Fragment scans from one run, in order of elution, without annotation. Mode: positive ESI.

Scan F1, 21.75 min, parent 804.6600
BEGIN PEAKS
184.1461  0.088
385.2981  0.074
386.2745  0.068
387.4053  0.128
388.2194  0.021
418.4645  0.182
419.4055  0.468
420.4351  0.177
464.4487  0.094
494.5942  0.043
523.6245  0.037
605.7480  0.121
619.7139  0.340
637.6182  0.030
662.1006  0.037
663.6198  1.000
664.6854  0.084
677.8083  0.047
681.6400  0.094
745.6591  0.409
746.7275  0.238
752.2126  0.028
760.8208  0.049
761.6169  0.767
762.4000  0.051
763.7459  0.028
775.2156  0.043
786.7523  0.110
END PEAKS

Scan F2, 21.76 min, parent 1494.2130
BEGIN PEAKS
746.6483  0.670
747.6851  1.000
748.6721  0.497
760.6633  0.116
761.7029  0.136
762.6968  0.067
929.7577  0.046
930.7350  0.085
931.7747  0.041
1434.2841  0.028
1435.1858  0.051
END PEAKS

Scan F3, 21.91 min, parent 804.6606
BEGIN PEAKS
390.2478  1.000
415.2940  0.533
523.3442  0.033
663.4988  0.096
703.5773  0.032
786.5695  0.126
END PEAKS

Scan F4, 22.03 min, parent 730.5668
BEGIN PEAKS
339.3081  0.190
340.3134  0.280
341.2986  0.153
390.2984  0.645
391.2955  1.000
392.2781  0.627
589.6545  0.025
712.5867  0.280
END PEAKS

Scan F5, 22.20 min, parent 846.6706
BEGIN PEAKS
184.0607  0.341
578.5416  0.061
661.5933  0.134
684.7560  0.034
705.7973  0.027
786.7458  0.028
788.6481  1.000
END PEAKS

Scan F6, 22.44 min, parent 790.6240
BEGIN PEAKS
125.0002  0.020
184.0738  1.000
185.0773  0.208
186.0782  0.061
END PEAKS

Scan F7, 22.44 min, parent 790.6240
BEGIN PEAKS
183.9930  1.000
184.9910  0.201
186.0042  0.060
406.3346  0.021
506.2687  0.062
746.6006  0.031
747.6176  0.046
END PEAKS

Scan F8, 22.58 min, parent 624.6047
BEGIN PEAKS
221.1073  0.025
239.2336  0.055
241.2955  0.025
252.1938  0.073
283.3388  0.301
295.0834  0.139
311.3595  0.147
323.3076  0.061
339.2686  0.177
340.4000  0.126
344.3930  0.026
356.7185  0.108
368.4371  0.060
371.0577  0.053
406.1328  0.036
410.3017  0.084
442.1793  0.034
547.9665  0.064
548.7136  0.557
550.4371  0.065
552.6905  0.045
560.6879  0.040
566.5556  1.000
567.7931  0.125
568.4404  0.064
594.5918  0.044
605.6251  0.108
606.9739  0.239
END PEAKS

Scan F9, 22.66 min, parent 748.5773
BEGIN PEAKS
184.0602  0.098
605.6365  0.105
606.6818  0.135
607.6089  1.000
608.2399  0.035
END PEAKS

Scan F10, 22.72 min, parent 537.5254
BEGIN PEAKS
97.0741  0.028
99.1102  0.098
127.1297  0.138
137.1524  0.084
151.1765  0.039
155.1839  0.177
165.2143  0.053
169.1340  0.185
225.2080  0.273
239.2563  0.100
263.2729  0.352
281.3055  1.000
282.2332  0.175
296.3215  0.036
297.3456  0.280
504.1921  0.052
520.0863  0.192
END PEAKS

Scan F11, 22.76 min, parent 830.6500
BEGIN PEAKS
164.0090  0.006
184.0538  0.005
184.0741  0.148
185.0777  0.023
830.6514  1.000
END PEAKS

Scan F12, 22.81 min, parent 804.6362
BEGIN PEAKS
125.0003  0.015
164.0089  0.018
184.0742  0.670
185.0777  0.119
186.0786  0.026
804.6379  1.000
END PEAKS

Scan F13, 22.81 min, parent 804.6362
BEGIN PEAKS
184.0281  1.000
185.1152  0.203
186.0637  0.047
392.2222  0.040
413.2907  0.032
506.3481  0.043
605.5978  0.035
624.6058  0.052
662.6140  0.040
680.6154  0.042
681.6734  0.039
745.6760  0.039
746.6036  0.047
760.5401  0.400
761.5681  0.197
786.7064  0.034
END PEAKS

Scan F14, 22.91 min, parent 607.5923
BEGIN PEAKS
96.9776  0.043
97.1009  0.041
115.1246  0.041
214.0029  0.045
232.0917  0.044
288.3129  0.047
324.0167  0.081
332.4033  0.050
346.0531  0.046
439.2042  0.151
495.2678  1.000
499.5612  0.047
528.3615  0.045
539.1992  0.048
551.3295  0.700
562.0947  0.046
END PEAKS

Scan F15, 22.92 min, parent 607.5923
BEGIN PEAKS
266.2236  0.024
299.3419  0.218
300.3001  0.309
346.3828  0.120
348.3907  0.271
495.3333  0.156
505.8902  0.022
537.6536  0.028
550.6134  0.084
551.4010  1.000
552.2556  0.021
570.7367  0.058
571.7368  0.066
572.6127  0.801
573.2874  0.051
588.7581  0.022
589.7234  0.159
590.6607  0.814
END PEAKS

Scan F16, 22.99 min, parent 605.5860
BEGIN PEAKS
149.1898  0.022
249.2794  0.023
264.2817  0.361
266.1566  0.028
267.2385  0.032
282.3031  0.053
299.2267  0.649
300.3255  0.056
321.3894  0.037
338.3506  0.039
341.4012  0.081
345.0289  0.026
346.3496  0.683
570.5414  1.000
574.7365  0.038
575.6611  0.090
586.6107  0.130
587.7422  0.476
588.5796  0.834
589.2435  0.031
END PEAKS

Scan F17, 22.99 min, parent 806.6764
BEGIN PEAKS
294.3260  0.047
385.4188  0.054
386.3316  0.113
387.3014  0.057
389.3752  0.030
390.3200  0.031
392.3125  1.000
392.9370  0.038
415.3414  0.666
418.3758  0.064
420.3795  0.191
421.3941  0.300
422.3425  0.153
446.4625  0.024
497.3909  0.055
551.3917  0.036
665.1442  0.022
665.7864  0.088
747.6682  0.021
763.6201  0.030
788.6982  0.218
END PEAKS

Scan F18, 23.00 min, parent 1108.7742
BEGIN PEAKS
476.3844  0.027
483.1754  0.045
491.5531  0.078
508.3395  0.039
597.2555  0.037
604.1246  0.087
604.7523  0.469
622.4109  0.200
766.6946  0.121
773.9466  0.099
784.5349  0.120
796.5453  0.025
815.5530  0.048
862.7130  0.056
909.6577  0.036
928.9280  0.114
937.6070  0.035
944.6854  0.057
946.8522  0.072
965.5780  0.032
1005.7932  0.053
1026.3701  0.090
1047.8318  0.027
1061.5806  0.052
1074.8972  0.032
1090.1724  0.346
1090.9103  1.000
END PEAKS

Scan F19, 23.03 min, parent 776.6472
BEGIN PEAKS
184.0461  1.000
185.0660  0.208
186.0480  0.052
414.3241  0.049
483.3757  0.032
635.6060  0.113
653.6970  0.046
732.9561  0.048
733.6227  0.755
END PEAKS

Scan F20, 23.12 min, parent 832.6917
BEGIN PEAKS
97.9245  0.086
102.1286  0.093
127.1129  0.096
149.0120  0.097
184.0743  1.000
206.9495  0.112
220.2274  0.101
332.2500  0.091
350.1798  0.110
376.1361  0.094
404.2993  0.092
415.3264  0.251
441.2024  0.097
460.8846  0.104
472.3853  0.102
479.3247  0.113
513.9865  0.111
550.7215  0.098
565.2145  0.119
598.8831  0.099
706.6222  0.104
774.5442  0.821
817.8610  0.103
END PEAKS

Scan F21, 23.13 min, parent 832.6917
BEGIN PEAKS
184.0468  0.032
392.3152  0.020
415.4020  0.120
418.4265  0.296
446.5236  0.045
447.3660  0.032
492.6011  0.026
496.5481  0.021
523.5435  0.100
551.5108  0.028
567.7979  0.021
579.4528  0.045
580.3834  0.020
647.7408  0.096
670.4749  0.028
691.7224  0.261
731.5887  0.496
750.1296  0.036
750.7352  0.046
769.6826  0.072
773.0757  0.067
774.5518  1.000
775.5048  0.068
789.6880  0.037
803.8345  0.024
814.6948  0.066
831.0706  0.025
END PEAKS

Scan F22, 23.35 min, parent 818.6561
BEGIN PEAKS
125.0002  0.024
184.0739  1.000
185.0774  0.173
186.0782  0.042
818.6509  0.101
END PEAKS

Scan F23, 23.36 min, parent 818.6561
BEGIN PEAKS
184.0592  1.000
185.0714  0.178
186.0605  0.031
END PEAKS

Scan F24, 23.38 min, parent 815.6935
BEGIN PEAKS
184.0560  1.000
185.0649  0.191
186.1738  0.076
755.6099  0.082
756.6378  0.020
796.7855  0.118
797.7706  0.183
END PEAKS

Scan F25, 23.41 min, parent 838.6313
BEGIN PEAKS
146.9822  1.000
184.0736  0.021
467.2540  0.028
633.5831  0.405
652.6022  0.051
653.6057  0.171
654.6089  0.589
655.5594  0.570
777.5984  0.040
778.6013  0.271
779.5568  0.242
838.6321  0.098
END PEAKS

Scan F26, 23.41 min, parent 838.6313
BEGIN PEAKS
654.8429  0.025
655.6732  0.148
777.7185  0.092
778.9678  1.000
779.9485  0.862
END PEAKS

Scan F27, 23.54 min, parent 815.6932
BEGIN PEAKS
184.0526  1.000
185.0880  0.232
186.0772  0.071
513.3732  0.030
755.5526  0.053
756.6265  0.030
757.7537  0.047
773.5829  0.043
796.8787  0.080
797.7679  0.226
END PEAKS

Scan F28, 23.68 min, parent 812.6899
BEGIN PEAKS
184.0944  0.024
605.7003  0.030
631.7130  0.050
632.6765  0.128
650.0789  0.033
671.6949  0.109
752.6263  0.094
753.6322  0.179
769.5151  0.024
792.7792  0.030
794.6851  1.000
795.5150  0.023
END PEAKS

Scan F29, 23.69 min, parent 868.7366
BEGIN PEAKS
184.0222  0.182
463.2937  0.022
528.3099  0.083
564.5280  0.023
630.6488  0.181
648.5993  0.100
792.6702  1.000
808.7382  0.039
809.7853  0.103
810.6882  0.380
825.6381  0.029
END PEAKS

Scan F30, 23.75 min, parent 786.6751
BEGIN PEAKS
184.0107  0.133
393.2611  0.021
605.6167  0.064
606.5834  0.137
624.6038  0.025
645.6274  0.092
727.5430  0.023
768.5805  1.000
END PEAKS

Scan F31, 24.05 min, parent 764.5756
BEGIN PEAKS
102.1279  0.024
146.9822  0.345
184.0735  0.029
600.6084  0.045
618.6192  0.022
640.6021  1.000
END PEAKS

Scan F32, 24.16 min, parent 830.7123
BEGIN PEAKS
167.9805  0.025
184.0739  1.000
185.0775  0.161
186.0785  0.045
END PEAKS

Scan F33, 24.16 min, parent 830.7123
BEGIN PEAKS
184.0231  1.000
185.0326  0.157
186.0135  0.025
470.4699  0.024
668.6702  0.447
689.8135  0.087
707.7491  0.026
771.7225  0.021
786.6348  0.039
787.6395  0.288
812.8359  0.031
END PEAKS

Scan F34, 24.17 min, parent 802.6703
BEGIN PEAKS
184.0519  1.000
759.6595  0.054
760.7914  0.021
802.6628  0.622
END PEAKS

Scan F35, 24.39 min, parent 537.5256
BEGIN PEAKS
99.1354  0.165
113.1182  0.135
125.1188  0.037
137.1597  0.074
141.0822  0.223
155.1247  0.283
165.1584  0.041
183.1637  0.132
197.1322  0.026
207.2302  0.033
225.2568  0.433
239.1814  0.147
281.2431  1.000
297.2908  0.392
520.0511  0.030
END PEAKS

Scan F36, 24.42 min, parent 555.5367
BEGIN PEAKS
245.7785  0.021
270.0211  0.069
287.3150  0.903
288.3287  1.000
306.3703  0.025
311.2516  0.067
312.3080  0.096
313.3541  0.256
315.2729  0.085
341.3865  0.214
343.2796  0.028
355.2412  0.027
373.7259  0.063
387.4653  0.078
401.4615  0.048
414.2708  0.049
509.4232  0.166
536.7925  0.064
537.6353  0.747
538.5594  0.086
END PEAKS

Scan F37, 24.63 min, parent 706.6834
BEGIN PEAKS
184.0793  0.365
254.1269  0.046
327.1181  0.078
394.3651  0.093
407.2766  0.055
450.2069  0.110
560.7031  0.027
565.5989  0.243
566.3817  0.125
576.3726  0.139
579.4494  0.062
580.3687  0.770
581.0203  0.034
586.5849  0.124
603.6447  0.075
614.5974  0.040
621.0667  0.162
630.6324  1.000
646.7468  0.095
648.7287  0.447
651.6235  0.050
660.5284  0.027
675.6506  0.209
688.6979  0.457
706.6769  0.307
END PEAKS

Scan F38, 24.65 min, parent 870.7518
BEGIN PEAKS
184.0144  0.121
632.6424  0.167
650.5688  0.088
794.6539  1.000
795.4219  0.020
811.7859  0.095
812.7050  0.302
END PEAKS

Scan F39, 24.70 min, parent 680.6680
BEGIN PEAKS
184.0288  0.041
210.1527  0.119
240.2084  0.050
247.1991  0.106
291.2157  0.074
298.2623  0.085
330.2078  0.129
334.3825  0.041
341.3609  0.059
354.3397  0.065
388.2635  0.042
392.3810  0.053
396.3656  0.077
407.3614  0.115
408.4391  0.053
442.8557  0.046
473.4106  0.081
548.6364  0.082
599.1006  0.035
604.7822  0.472
620.0733  0.160
621.4814  0.055
622.5476  0.538
644.6765  0.059
646.2603  0.092
661.6476  0.095
662.7348  0.949
663.4857  1.000
END PEAKS

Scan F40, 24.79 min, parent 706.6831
BEGIN PEAKS
184.0737  1.000
200.9118  0.042
235.0517  0.049
324.0054  0.065
474.3319  0.050
580.3669  0.134
678.6711  0.043
END PEAKS

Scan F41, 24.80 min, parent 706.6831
BEGIN PEAKS
184.1013  0.581
186.1528  0.054
330.2643  0.066
380.6749  0.084
383.9709  0.052
397.6636  0.066
405.4675  0.084
454.3496  0.194
548.4069  0.054
565.6617  0.123
579.3807  0.390
580.5703  1.000
586.8414  0.061
605.7097  0.076
618.7415  0.108
622.4731  0.059
630.7227  0.339
645.6023  0.067
646.8680  0.113
648.5785  0.546
652.7025  0.068
660.8489  0.075
661.6459  0.063
670.8541  0.053
675.7662  0.497
687.9584  0.281
688.8151  0.525
689.7776  0.217
END PEAKS

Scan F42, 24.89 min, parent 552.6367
BEGIN PEAKS
551.8591  1.000
552.6786  0.858
END PEAKS

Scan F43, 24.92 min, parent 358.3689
BEGIN PEAKS
112.1045  0.040
128.0625  0.077
144.1261  0.022
166.1048  0.033
208.1711  0.019
213.0728  0.058
235.1050  0.023
268.3361  0.032
269.2279  0.025
284.3448  0.064
298.1018  0.020
298.9369  0.048
300.0813  0.026
327.3710  0.025
340.4013  0.842
341.2683  0.336
358.3725  1.000
END PEAKS

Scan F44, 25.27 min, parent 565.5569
BEGIN PEAKS
141.1552  0.233
165.1679  0.038
169.2152  0.310
197.1666  0.252
211.1736  0.091
239.1630  0.241
251.8853  0.022
253.2901  0.551
267.3313  0.050
297.3051  0.646
297.9190  0.040
308.2243  0.038
309.3722  1.000
327.3789  0.028
547.5157  0.092
548.4503  0.026
END PEAKS

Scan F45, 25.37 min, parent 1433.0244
BEGIN PEAKS
296.9112  0.119
549.5959  0.149
575.5384  0.169
585.4630  0.105
813.6171  0.248
827.4279  0.412
831.5459  0.361
839.4209  0.278
841.4561  0.615
843.7257  0.083
845.4708  0.567
853.5356  0.316
855.5759  0.175
857.4545  0.221
858.5686  0.074
859.5148  0.866
867.4929  0.212
869.0751  0.079
871.3872  1.000
872.3496  0.110
873.5638  0.327
881.4315  0.231
885.6301  0.597
887.6301  0.126
899.5557  0.387
1151.9304  0.114
1375.7552  0.076
1416.2937  0.130
END PEAKS

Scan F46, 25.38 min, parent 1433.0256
BEGIN PEAKS
562.5406  0.142
575.5474  0.218
717.4150  0.559
731.5297  0.151
840.3325  0.812
843.5121  0.952
844.4846  0.254
853.5515  0.389
857.5896  1.000
858.4551  0.517
867.4843  0.455
869.6295  0.373
871.5518  0.422
872.6405  0.886
874.8682  0.144
885.5494  0.603
886.5719  0.313
1098.9866  0.200
1154.8108  0.150
1180.8961  0.133
1191.0981  0.203
1279.2207  0.314
1371.3569  0.366
1374.2946  0.125
1381.3171  0.138
1387.3040  0.138
1414.4146  0.322
1415.2433  0.159
END PEAKS

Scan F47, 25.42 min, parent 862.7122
BEGIN PEAKS
95.8556  0.043
95.8618  0.009
95.9671  0.021
146.9823  0.006
184.0738  0.125
185.0775  0.018
862.7141  1.000
END PEAKS

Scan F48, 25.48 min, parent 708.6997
BEGIN PEAKS
409.3694  0.030
423.2158  0.327
442.2821  0.099
465.5668  0.156
491.8264  0.110
537.7735  0.195
566.0576  0.256
618.6888  0.066
632.1786  0.091
632.9308  0.696
648.5491  0.088
650.7797  1.000
652.4696  0.185
663.0098  0.273
663.6268  0.132
675.8179  0.397
676.7114  0.289
691.4240  0.437
END PEAKS

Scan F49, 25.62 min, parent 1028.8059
BEGIN PEAKS
445.4728  0.047
476.3315  0.030
479.3080  0.025
504.3407  0.443
505.0618  0.030
522.4848  0.082
662.7938  0.024
746.7067  0.154
747.7718  0.045
764.6151  1.000
774.7081  0.026
844.8635  0.091
845.8273  0.212
885.2216  0.064
932.4601  0.025
946.5822  0.137
967.8773  0.115
968.8468  0.458
969.9805  0.184
970.8761  0.034
981.7798  0.033
983.0533  0.172
983.7428  0.034
993.2383  0.044
996.0563  0.055
999.0136  0.215
1010.0273  0.030
1010.9496  0.089
END PEAKS

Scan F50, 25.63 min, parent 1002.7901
BEGIN PEAKS
452.4605  0.038
476.4393  0.048
478.0253  0.035
494.3666  0.034
504.5563  0.089
605.6818  0.180
657.6853  0.084
720.6420  0.035
738.6756  0.128
746.6584  0.034
764.7091  0.034
766.5399  0.143
819.8481  0.117
858.9413  0.081
860.6716  0.033
870.7193  0.058
886.0275  0.035
911.7482  0.029
912.8049  0.067
920.8146  0.136
934.6248  0.173
942.5543  0.160
943.8779  0.057
953.8202  0.037
956.8414  0.036
983.8462  1.000
984.8386  0.872
985.8502  0.062
END PEAKS

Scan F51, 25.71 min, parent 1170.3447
BEGIN PEAKS
309.2525  0.124
568.5312  0.239
836.7269  0.100
842.1973  0.261
854.5898  0.096
858.8649  0.125
887.7572  0.205
889.6277  0.110
892.8038  0.179
913.7394  0.092
1020.0724  0.174
1025.3629  0.131
1026.0579  0.317
1050.6500  0.627
1051.9438  1.000
1053.0662  0.909
1054.5911  0.172
1084.8613  0.100
1087.7491  0.159
1098.6630  0.100
1102.1877  0.136
1109.1218  0.247
1112.0775  0.377
1114.1508  0.137
1133.7866  0.138
1149.9486  0.123
1152.2687  0.317
1153.2156  0.597
END PEAKS

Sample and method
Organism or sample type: Homo sapiens
Acquired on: LTQ Orbitrap Velos
Time: 48 h
Treatment: viral protein orf6 plasmid
Material: cells
Strain: HEK293T
Data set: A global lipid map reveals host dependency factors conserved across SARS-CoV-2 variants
